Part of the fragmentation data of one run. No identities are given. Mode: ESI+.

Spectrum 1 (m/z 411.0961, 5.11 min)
# ABUNDANT, > 50 %
411.0952
# LESS ABUNDANT, 10–50 %
285.2449
# LOW ABUNDANCE, ≤ 10 %
155.0808 / 164.9217 / 201.1306 / 212.0207 / 217.0966 / 220.8963 / 227.0425 / 243.0273 / 254.0342 / 264.1697 / 301.1368 / 308.0892 / 321.0455 / 340.8581 / 347.0454 / 360.8613 / 374.1550 / 381.0285 / 381.1455 / 382.1672

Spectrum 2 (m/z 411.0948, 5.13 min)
# ABUNDANT, > 50 %
411.0940
# LESS ABUNDANT, 10–50 %
285.2432 / 349.2359 / 359.1484
# LOW ABUNDANCE, ≤ 10 %
82.9406 / 98.0186 / 217.1027 / 232.9647 / 252.0345 / 252.9632 / 256.9637 / 267.9657 / 270.0217 / 273.1069 / 287.0500 / 298.9990 / 309.9394 / 325.9578 / 332.0924 / 335.9733 / 345.9947 / 376.1436

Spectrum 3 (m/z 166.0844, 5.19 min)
# ABUNDANT, > 50 %
120.0738
# LESS ABUNDANT, 10–50 %
84.9542 / 102.9645 / 121.0833 / 139.1205 / 143.9841 / 145.0025
# LOW ABUNDANCE, ≤ 10 %
103.0509

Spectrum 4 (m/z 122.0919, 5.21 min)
# ABUNDANT, > 50 %
105.0632
# LESS ABUNDANT, 10–50 %
122.0898
# LOW ABUNDANCE, ≤ 10 %
93.0521 / 103.0372 / 106.0611

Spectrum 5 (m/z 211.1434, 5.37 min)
# ABUNDANT, > 50 %
211.1455
# LESS ABUNDANT, 10–50 %
183.1472
# LOW ABUNDANCE, ≤ 10 %
86.0935 / 98.0521 / 109.0643 / 114.0833 / 120.0502 / 124.1168 / 138.1254 / 140.1398 / 141.1218 / 143.0749 / 154.0708 / 155.1472 / 158.0385 / 168.0546 / 169.0748 / 171.0225 / 191.9982 / 192.1346 / 194.1120

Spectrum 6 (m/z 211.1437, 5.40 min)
# ABUNDANT, > 50 %
211.1415
# LESS ABUNDANT, 10–50 %
86.0903 / 98.0540 / 138.1246 / 183.1529
# LOW ABUNDANCE, ≤ 10 %
130.9988 / 132.9819 / 154.0681 / 155.1407 / 157.9855 / 169.0767 / 175.0943 / 194.1261

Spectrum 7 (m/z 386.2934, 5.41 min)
# ABUNDANT, > 50 %
148.0565
# LESS ABUNDANT, 10–50 %
84.0398 / 85.0960 / 95.0766 / 97.0885 / 102.0476 / 130.0459 / 149.0591 / 239.2337 / 244.9301 / 249.8241 / 268.0278 / 306.1409 / 320.0549 / 324.1115 / 347.9930 / 363.1108 / 380.1321 / 384.1640 / 384.2072
# LOW ABUNDANCE, ≤ 10 %
117.0661 / 177.1139

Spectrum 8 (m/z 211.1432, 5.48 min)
# ABUNDANT, > 50 %
211.1461
# LESS ABUNDANT, 10–50 %
86.0890 / 183.1520
# LOW ABUNDANCE, ≤ 10 %
83.0119 / 114.0483 / 114.0854 / 125.0690 / 125.9830 / 139.1228 / 140.0703 / 167.1252 / 175.0381 / 180.1141 / 195.0008

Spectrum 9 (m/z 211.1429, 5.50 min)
# ABUNDANT, > 50 %
211.1409
# LESS ABUNDANT, 10–50 %
86.0900 / 98.0574
# LOW ABUNDANCE, ≤ 10 %
97.0613 / 112.0230 / 114.0814 / 135.1082 / 154.0768 / 155.0743 / 155.1574 / 167.1488 / 193.0764 / 194.0860 / 197.1240 / 204.9994

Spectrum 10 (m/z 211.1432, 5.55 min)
# ABUNDANT, > 50 %
211.1454
# LESS ABUNDANT, 10–50 %
183.1480
# LOW ABUNDANCE, ≤ 10 %
86.0891 / 102.9640 / 109.0669 / 114.0875 / 134.9921 / 139.1299 / 141.1255 / 149.0529 / 155.1588 / 159.0858 / 171.1096

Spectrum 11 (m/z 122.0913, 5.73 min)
# ABUNDANT, > 50 %
105.0640
# LESS ABUNDANT, 10–50 %
106.0652 / 122.0924
# LOW ABUNDANCE, ≤ 10 %
79.0428 / 99.9395 / 101.0017 / 103.0486 / 106.0259 / 106.8773

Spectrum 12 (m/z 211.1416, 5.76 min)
# ABUNDANT, > 50 %
211.1410
# LESS ABUNDANT, 10–50 %
86.0879
# LOW ABUNDANCE, ≤ 10 %
85.9706 / 98.0506 / 99.0416 / 139.1224 / 147.9397 / 152.0929 / 153.0673 / 154.0696 / 155.1494 / 169.0865 / 171.0053 / 183.1405 / 183.1727 / 184.1509 / 189.0799

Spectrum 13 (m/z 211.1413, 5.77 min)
# ABUNDANT, > 50 %
211.1428
# LESS ABUNDANT, 10–50 %
86.0902 / 140.1353 / 183.1456
# LOW ABUNDANCE, ≤ 10 %
98.0585 / 114.0860 / 127.0876 / 138.1289 / 151.0327 / 153.0656 / 154.0808 / 178.1312 / 184.1418 / 195.0528 / 208.0940

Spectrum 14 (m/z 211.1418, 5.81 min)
# ABUNDANT, > 50 %
211.1449
# LESS ABUNDANT, 10–50 %
86.0914 / 183.1471
# LOW ABUNDANCE, ≤ 10 %
98.0537 / 135.0868 / 153.0059 / 155.1511 / 185.0125 / 192.9997 / 194.1061

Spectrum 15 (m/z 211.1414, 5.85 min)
# ABUNDANT, > 50 %
211.1421
# LESS ABUNDANT, 10–50 %
86.0906 / 154.0698
# LOW ABUNDANCE, ≤ 10 %
82.9350 / 87.0992 / 98.0539 / 110.0532 / 113.0644 / 114.0847 / 125.9810 / 137.0945 / 138.1434 / 170.1272 / 183.1486 / 194.0776

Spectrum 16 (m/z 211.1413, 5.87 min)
# ABUNDANT, > 50 %
211.1437
# LESS ABUNDANT, 10–50 %
86.0898 / 154.0647
# LOW ABUNDANCE, ≤ 10 %
98.0351 / 98.0566 / 111.0750 / 114.0875 / 115.0774 / 155.0787 / 164.0812 / 175.1465 / 177.1039 / 183.1475 / 194.0588 / 194.1171 / 198.0307

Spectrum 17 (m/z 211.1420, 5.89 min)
# ABUNDANT, > 50 %
211.1423
# LESS ABUNDANT, 10–50 %
183.1500 / 187.9996
# LOW ABUNDANCE, ≤ 10 %
86.0883 / 114.0774 / 135.0771 / 154.0677 / 205.9838

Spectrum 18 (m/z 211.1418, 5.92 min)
# ABUNDANT, > 50 %
211.1420
# LESS ABUNDANT, 10–50 %
86.0911 / 183.1449
# LOW ABUNDANCE, ≤ 10 %
84.9517 / 98.0543 / 114.0863 / 138.1121 / 140.1387 / 155.0706 / 166.1188 / 169.9894 / 187.0283 / 192.9945 / 194.1233 / 196.1276

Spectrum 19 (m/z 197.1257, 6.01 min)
# ABUNDANT, > 50 %
197.1264
# LESS ABUNDANT, 10–50 %
147.0925
# LOW ABUNDANCE, ≤ 10 %
98.0589 / 110.0538 / 114.9019 / 120.0649 / 133.0175 / 134.9686 / 141.1334 / 151.0836 / 154.0691 / 156.9582 / 169.1309 / 173.0738 / 179.1788 / 190.9860

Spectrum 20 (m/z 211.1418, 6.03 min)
# ABUNDANT, > 50 %
211.1428
# LESS ABUNDANT, 10–50 %
86.0885 / 98.0522 / 187.1159
# LOW ABUNDANCE, ≤ 10 %
74.9660 / 82.9370 / 84.9518 / 86.0529 / 119.0551 / 138.0566 / 138.1221 / 151.1102 / 152.0787 / 154.0712 / 162.0074 / 168.1358 / 173.0310 / 178.1114 / 183.1443 / 184.1494 / 187.8316 / 187.9975

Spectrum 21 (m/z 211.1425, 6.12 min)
# ABUNDANT, > 50 %
211.1412
# LESS ABUNDANT, 10–50 %
86.0911 / 154.0684 / 155.1088 / 183.1548
# LOW ABUNDANCE, ≤ 10 %
86.0780 / 98.0499 / 114.0829 / 127.0895 / 145.9397 / 153.0567 / 155.1442 / 184.1501 / 193.0965 / 194.1263

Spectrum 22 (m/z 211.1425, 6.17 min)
# ABUNDANT, > 50 %
211.1408
# LESS ABUNDANT, 10–50 %
86.0912 / 98.0487 / 138.1236
# LOW ABUNDANCE, ≤ 10 %
110.0154 / 114.0793 / 138.9929 / 149.0220 / 151.0697 / 151.1397 / 152.1004 / 155.0735 / 170.0754 / 183.1400

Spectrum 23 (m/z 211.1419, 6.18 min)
# ABUNDANT, > 50 %
211.1419
# LESS ABUNDANT, 10–50 %
86.0894 / 98.0502
# LOW ABUNDANCE, ≤ 10 %
97.0576 / 99.8525 / 113.0599 / 140.1347 / 171.1146 / 174.0350 / 183.1420 / 194.0092 / 195.1104 / 205.0000 / 205.0306

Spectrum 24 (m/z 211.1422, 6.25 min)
# ABUNDANT, > 50 %
211.1415
# LESS ABUNDANT, 10–50 %
86.0883 / 154.0688
# LOW ABUNDANCE, ≤ 10 %
87.0908 / 98.0537 / 113.0553 / 114.0928 / 133.0950 / 152.0598 / 164.0284 / 183.1384 / 189.0781 / 191.0776

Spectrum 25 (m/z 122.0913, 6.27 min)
# ABUNDANT, > 50 %
105.0642 / 122.0924
# LESS ABUNDANT, 10–50 %
98.0000 / 110.0096
# LOW ABUNDANCE, ≤ 10 %
79.0479 / 117.9583

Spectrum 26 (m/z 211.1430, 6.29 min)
# ABUNDANT, > 50 %
211.1414
# LESS ABUNDANT, 10–50 %
86.0882
# LOW ABUNDANCE, ≤ 10 %
93.0368 / 98.0497 / 114.0844 / 119.0709 / 137.0665 / 139.0426 / 151.9942 / 154.0686 / 164.0633 / 167.0453 / 170.1948 / 180.0166 / 183.1568

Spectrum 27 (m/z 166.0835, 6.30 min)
# ABUNDANT, > 50 %
120.0752
# LESS ABUNDANT, 10–50 %
79.0468 / 123.0861 / 128.0173 / 131.0684 / 166.0818
# LOW ABUNDANCE, ≤ 10 %
84.9515 / 121.0789 / 123.0422

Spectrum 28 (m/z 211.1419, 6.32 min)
# ABUNDANT, > 50 %
211.1402
# LESS ABUNDANT, 10–50 %
155.1455
# LOW ABUNDANCE, ≤ 10 %
86.0829 / 98.0550 / 114.0894 / 143.0645 / 154.0703 / 172.9061 / 183.1461 / 193.0771 / 194.1172

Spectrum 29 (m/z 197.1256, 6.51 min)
# ABUNDANT, > 50 %
197.1258
# LESS ABUNDANT, 10–50 %
154.0693 / 169.1337
# LOW ABUNDANCE, ≤ 10 %
115.9344 / 120.0745 / 121.0932 / 124.1060 / 129.1015 / 130.0784 / 138.1237 / 140.9401 / 140.9614 / 147.1043 / 168.1086 / 171.0762 / 172.9722 / 191.0240

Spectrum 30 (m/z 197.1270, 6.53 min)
# ABUNDANT, > 50 %
120.0759 / 197.1250
# LESS ABUNDANT, 10–50 %
113.0634 / 131.9987 / 147.1082 / 172.9728 / 182.0628
# LOW ABUNDANCE, ≤ 10 %
98.0527 / 107.0818 / 115.9605 / 127.0828 / 141.1318 / 169.1225 / 180.0922 / 184.9102

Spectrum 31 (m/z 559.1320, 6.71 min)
# ABUNDANT, > 50 %
559.1330
# LOW ABUNDANCE, ≤ 10 %
120.0851 / 162.8976 / 171.1467 / 223.0701 / 225.0410 / 227.0387 / 251.8116 / 285.0102 / 285.0360 / 299.0848 / 300.0663 / 324.8155 / 357.0728 / 360.1987 / 373.0596 / 373.1023 / 374.0893 / 401.9143 / 460.2592 / 486.9408 / 557.1322

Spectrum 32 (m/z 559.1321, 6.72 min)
# ABUNDANT, > 50 %
559.1311
# LOW ABUNDANCE, ≤ 10 %
200.1347 / 223.0598 / 224.0624 / 225.0715 / 227.0500 / 286.0276 / 287.0182 / 301.2084 / 302.2220 / 356.0684 / 356.9236 / 357.0721 / 358.0692 / 359.0749 / 359.2276 / 360.1933 / 362.9514 / 372.1225 / 373.1045 / 375.0915 / 501.0743

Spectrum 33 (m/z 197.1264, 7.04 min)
# ABUNDANT, > 50 %
197.1266
# LESS ABUNDANT, 10–50 %
155.0864 / 169.1234 / 171.9752
# LOW ABUNDANCE, ≤ 10 %
84.0367 / 100.0676 / 103.0454 / 104.9332 / 114.9496 / 133.9703 / 141.1353 / 154.9265 / 172.9741

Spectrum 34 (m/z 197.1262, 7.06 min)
# ABUNDANT, > 50 %
197.1264
# LESS ABUNDANT, 10–50 %
100.0649
# LOW ABUNDANCE, ≤ 10 %
82.9227 / 84.0729 / 98.0561 / 102.9418 / 119.9453 / 126.9326 / 141.1328 / 154.0509 / 154.1411 / 154.9665 / 168.0768 / 175.0000

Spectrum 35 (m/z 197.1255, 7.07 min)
# ABUNDANT, > 50 %
197.1264
# LESS ABUNDANT, 10–50 %
120.0766 / 169.1321
# LOW ABUNDANCE, ≤ 10 %
85.0835 / 102.0141 / 125.9606 / 127.0831 / 130.0751 / 131.9452 / 141.9435 / 154.0689 / 162.0512 / 170.1400 / 171.0853 / 190.9860

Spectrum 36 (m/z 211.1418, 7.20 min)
# ABUNDANT, > 50 %
211.1417
# LESS ABUNDANT, 10–50 %
86.0898 / 154.0677 / 183.1448
# LOW ABUNDANCE, ≤ 10 %
84.9525 / 85.0921 / 98.0486 / 114.0912 / 138.1178 / 155.1521 / 185.1553 / 194.0414

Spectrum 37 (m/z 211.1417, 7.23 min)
# ABUNDANT, > 50 %
211.1408
# LESS ABUNDANT, 10–50 %
98.0537
# LOW ABUNDANCE, ≤ 10 %
86.0893 / 99.0539 / 115.0499 / 123.0965 / 138.1237 / 154.0465 / 183.1458

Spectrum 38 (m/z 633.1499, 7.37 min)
# ABUNDANT, > 50 %
633.1510
# LOW ABUNDANCE, ≤ 10 %
91.0499 / 222.8519 / 223.0561 / 224.0581 / 225.0468 / 226.0407 / 285.0111 / 287.0095 / 299.0556 / 299.0793 / 300.0793 / 301.0645 / 357.0685 / 357.3561 / 371.0948 / 372.0974 / 373.0989 / 374.1086 / 419.3593 / 430.0913 / 447.1129

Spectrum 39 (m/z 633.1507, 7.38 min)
# ABUNDANT, > 50 %
633.1512
# LOW ABUNDANCE, ≤ 10 %
147.0624 / 167.0421 / 209.0142 / 223.0572 / 225.0605 / 227.0412 / 244.1245 / 255.0555 / 285.0163 / 286.0179 / 298.0649 / 299.0866 / 301.0529 / 356.0762 / 357.0661 / 371.1062 / 372.1005 / 373.1085 / 375.0967 / 432.0829 / 465.0357

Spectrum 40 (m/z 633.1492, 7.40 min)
# ABUNDANT, > 50 %
633.1517
# LESS ABUNDANT, 10–50 %
109.0939 / 197.1314 / 304.1628 / 507.0456 / 521.2358 / 591.9802
# LOW ABUNDANCE, ≤ 10 %
83.0147 / 136.0478 / 141.0968 / 203.0852 / 284.8041 / 286.0160 / 299.0556 / 300.0576 / 300.8162 / 315.0759 / 335.8565 / 356.0755 / 373.1008 / 434.9514 / 560.5242

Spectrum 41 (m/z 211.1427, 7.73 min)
# ABUNDANT, > 50 %
211.1412
# LESS ABUNDANT, 10–50 %
98.0557
# LOW ABUNDANCE, ≤ 10 %
82.0608 / 86.0859 / 97.0581 / 128.0638 / 148.9368 / 165.1396 / 166.1227 / 168.0700 / 185.0700

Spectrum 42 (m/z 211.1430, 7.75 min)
# ABUNDANT, > 50 %
211.1414
# LESS ABUNDANT, 10–50 %
154.0719
# LOW ABUNDANCE, ≤ 10 %
82.0552 / 86.0754 / 86.0908 / 98.0504 / 116.0556 / 127.0797 / 138.1229 / 153.0872 / 183.1441 / 184.1471

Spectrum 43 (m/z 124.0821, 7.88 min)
# ABUNDANT, > 50 %
124.0830
# LESS ABUNDANT, 10–50 %
106.0647
# LOW ABUNDANCE, ≤ 10 %
83.0538

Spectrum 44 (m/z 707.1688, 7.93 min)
# ABUNDANT, > 50 %
707.1665
# LOW ABUNDANCE, ≤ 10 %
168.0469 / 223.0648 / 224.0662 / 225.0386 / 239.0973 / 268.9991 / 277.2206 / 298.0812 / 299.0690 / 301.0612 / 355.0716 / 356.0769 / 357.0707 / 358.0712 / 371.1055 / 372.1082 / 373.1052 / 429.0855 / 431.0912 / 446.1140 / 447.1186

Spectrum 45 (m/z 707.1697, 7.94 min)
# ABUNDANT, > 50 %
707.1710
# LOW ABUNDANCE, ≤ 10 %
197.0011 / 224.0621 / 267.0013 / 286.9966 / 299.0625 / 300.0701 / 355.0795 / 356.1042 / 357.0354 / 357.0760 / 359.0252 / 371.0780 / 372.1036 / 373.1004 / 419.0292 / 431.0387 / 445.1186 / 445.1527 / 453.7246 / 466.0582 / 703.4827

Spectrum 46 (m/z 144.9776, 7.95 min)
# ABUNDANT, > 50 %
121.9611
# LESS ABUNDANT, 10–50 %
84.9517 / 97.0459 / 100.1145 / 104.0016 / 131.9580 / 135.9649
# LOW ABUNDANCE, ≤ 10 %
122.9597

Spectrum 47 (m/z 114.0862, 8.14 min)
# ABUNDANT, > 50 %
114.0853
# LESS ABUNDANT, 10–50 %
99.0013 / 108.0063
# LOW ABUNDANCE, ≤ 10 %
109.0039

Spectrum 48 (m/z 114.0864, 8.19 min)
# ABUNDANT, > 50 %
114.0872
# LESS ABUNDANT, 10–50 %
79.0451
# LOW ABUNDANCE, ≤ 10 %
92.9469 / 99.0003 / 108.0048

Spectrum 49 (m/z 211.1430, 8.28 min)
# ABUNDANT, > 50 %
211.1400
# LESS ABUNDANT, 10–50 %
86.0900 / 110.0659 / 114.0851
# LOW ABUNDANCE, ≤ 10 %
87.0954 / 127.0775 / 150.0679 / 151.1399 / 154.0685 / 155.0803 / 183.1263 / 184.1498 / 189.1170

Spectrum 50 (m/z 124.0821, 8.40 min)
# ABUNDANT, > 50 %
124.0820
# LESS ABUNDANT, 10–50 %
106.0664
# LOW ABUNDANCE, ≤ 10 %
83.0510 / 115.9647

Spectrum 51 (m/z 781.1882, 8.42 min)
# ABUNDANT, > 50 %
781.1874
# LESS ABUNDANT, 10–50 %
371.1022
# LOW ABUNDANCE, ≤ 10 %
223.0627 / 225.0382 / 266.9988 / 285.0101 / 298.0806 / 299.0586 / 301.0536 / 355.0756 / 356.0660 / 357.0626 / 359.0327 / 372.1004 / 373.1060 / 429.0906 / 430.0852 / 445.1180 / 446.1086 / 447.1136 / 504.1125 / 521.1315

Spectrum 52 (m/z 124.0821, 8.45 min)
# ABUNDANT, > 50 %
124.0807
# LESS ABUNDANT, 10–50 %
107.8824
# LOW ABUNDANCE, ≤ 10 %
83.0554 / 102.9499 / 107.0727 / 116.9665

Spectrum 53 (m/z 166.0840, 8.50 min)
# ABUNDANT, > 50 %
120.0765
# LESS ABUNDANT, 10–50 %
124.0819
# LOW ABUNDANCE, ≤ 10 %
93.0585 / 104.0418 / 123.0697 / 125.0654 / 160.9833

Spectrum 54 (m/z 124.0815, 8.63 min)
# ABUNDANT, > 50 %
124.0821
# LESS ABUNDANT, 10–50 %
83.0550
# LOW ABUNDANCE, ≤ 10 %
79.0468 / 97.0692 / 105.0473 / 106.0678

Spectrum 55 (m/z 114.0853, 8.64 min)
# ABUNDANT, > 50 %
114.0853
# LESS ABUNDANT, 10–50 %
89.9939
# LOW ABUNDANCE, ≤ 10 %
79.0466 / 92.9369 / 99.0025 / 99.9984 / 103.0023

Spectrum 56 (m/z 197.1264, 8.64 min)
# ABUNDANT, > 50 %
197.1296
# LESS ABUNDANT, 10–50 %
84.0368 / 121.0731 / 131.0791 / 153.0574 / 154.0663
# LOW ABUNDANCE, ≤ 10 %
98.0423 / 103.0466 / 141.1325 / 153.1360 / 169.1262

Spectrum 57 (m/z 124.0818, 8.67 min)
# ABUNDANT, > 50 %
124.0829
# LESS ABUNDANT, 10–50 %
106.0669
# LOW ABUNDANCE, ≤ 10 %
83.0574 / 102.9535 / 107.0730

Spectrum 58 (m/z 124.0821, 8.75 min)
# ABUNDANT, > 50 %
124.0830
# LESS ABUNDANT, 10–50 %
83.0540
# LOW ABUNDANCE, ≤ 10 %
106.0654 / 112.0320 / 116.9655

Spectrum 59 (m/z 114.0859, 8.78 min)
# ABUNDANT, > 50 %
114.0863
# LESS ABUNDANT, 10–50 %
96.0732
# LOW ABUNDANCE, ≤ 10 %
85.0603 / 89.9964 / 98.9975 / 108.0053 / 111.0107

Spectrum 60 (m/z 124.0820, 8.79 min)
# ABUNDANT, > 50 %
124.0816
# LOW ABUNDANCE, ≤ 10 %
80.0391 / 83.0524

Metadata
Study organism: Homo sapiens
Acquired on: maXis
Study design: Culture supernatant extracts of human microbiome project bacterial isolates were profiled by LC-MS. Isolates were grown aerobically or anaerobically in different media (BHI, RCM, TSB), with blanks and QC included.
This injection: setting: aerobic; strain: Pseudomonas sp. HPB0071; method: C18 reverse phase, positive ESI, maXis Impact HD; medium: tryptic soy broth; material: culture supernatant; extract: SPE, 100% methanol elution
Project: HMP cultures full set
Tags: bacteria, cultures, gut
